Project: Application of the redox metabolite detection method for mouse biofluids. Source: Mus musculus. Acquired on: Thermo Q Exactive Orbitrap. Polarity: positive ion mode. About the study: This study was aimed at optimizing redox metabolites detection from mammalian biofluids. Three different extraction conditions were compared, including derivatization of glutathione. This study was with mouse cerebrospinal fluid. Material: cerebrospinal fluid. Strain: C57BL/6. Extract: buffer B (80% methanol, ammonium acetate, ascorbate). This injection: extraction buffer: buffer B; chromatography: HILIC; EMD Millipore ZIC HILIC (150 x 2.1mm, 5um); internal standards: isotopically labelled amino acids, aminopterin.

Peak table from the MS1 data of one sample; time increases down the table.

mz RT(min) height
360.977 11.00 1.9e4
186.185 11.00 1.7e4
490.124 11.03 6.2e4
452.002 11.03 4.7e4
178.035 11.03 4.1e4
74.094 11.03 3.8e4
144.065 11.03 3.7e4
394.352 11.03 3.5e4
232.169 11.03 3.3e4
243.980 11.03 2.9e4
158.118 11.03 2.9e4
250.051 11.03 2.8e4
194.154 11.03 2.6e4
137.046 11.03 2.4e4
139.075 11.03 2.3e4
340.393 11.03 2.2e4
74.113 11.03 1.9e4
177.051 11.07 5.1e4
708.487 11.07 3.5e4
202.990 11.07 3.5e4
327.078 11.07 3.4e4
290.949 11.07 3.1e4
124.040 11.07 2.9e4
122.060 11.07 1.8e4
98.984 11.11 4.8e4
291.129 11.11 3.9e4
117.102 11.11 3.4e4
330.932 11.11 2.7e4
445.119 11.11 2.5e4
308.950 11.14 5.9e4
240.033 11.14 4.8e4
305.098 11.14 3.4e4
138.091 11.14 2.9e4
533.387 11.14 2.4e4
127.112 11.14 2.2e4
139.087 11.14 1.7e4
292.973 11.18 4.2e4
124.041 11.18 3.8e4
203.007 11.18 3.2e4
124.112 11.18 2.5e4
220.177 11.18 2.4e4
127.075 11.18 1.9e4
234.918 11.22 4.1e4
166.064 11.22 2.6e4
118.068 11.22 2.4e4
296.957 11.22 2.2e4
203.223 11.22 2.2e4
185.154 11.22 2.1e4
205.155 11.25 3.4e4
229.235 11.25 3.0e4
332.005 11.25 2.7e4
211.169 11.25 2.4e4
162.099 11.25 2.4e4
287.221 11.25 2.3e4
157.122 11.25 2.3e4
107.070 11.25 2.2e4
142.086 11.25 2.1e4
268.893 11.25 2.1e4
224.185 11.25 2.0e4
74.094 11.29 3.4e4
220.925 11.29 3.0e4
217.950 11.29 2.7e4
185.117 11.29 2.6e4
128.071 11.29 2.4e4
218.984 11.29 2.3e4
178.123 11.33 3.2e4
106.086 11.33 2.8e4
521.381 11.33 2.7e4
186.959 11.33 1.9e4
180.102 11.33 1.6e4
260.196 11.36 6.3e4
203.223 11.36 3.6e4
316.188 11.36 3.0e4
122.096 11.36 2.9e4
400.254 11.36 2.7e4
612.181 11.36 2.7e4
280.162 11.36 2.6e4
380.337 11.36 2.5e4
520.435 11.36 2.3e4
400.305 11.36 2.2e4
193.159 11.36 2.1e4
123.080 11.36 2.0e4
203.956 11.40 3.2e4
226.159 11.40 3.0e4
314.146 11.40 2.2e4
239.128 11.40 2.1e4
180.044 11.40 1.8e4
169.086 11.40 1.8e4
142.948 11.43 8.1e4
164.930 11.43 6.7e4
120.972 11.43 3.9e4
186.912 11.43 3.2e4
140.959 11.43 2.5e4
247.226 11.43 2.4e4
178.131 11.43 2.3e4
374.903 11.43 2.2e4
760.218 11.43 1.8e4
125.038 11.47 4.1e4
144.066 11.47 3.7e4
557.246 11.47 3.6e4
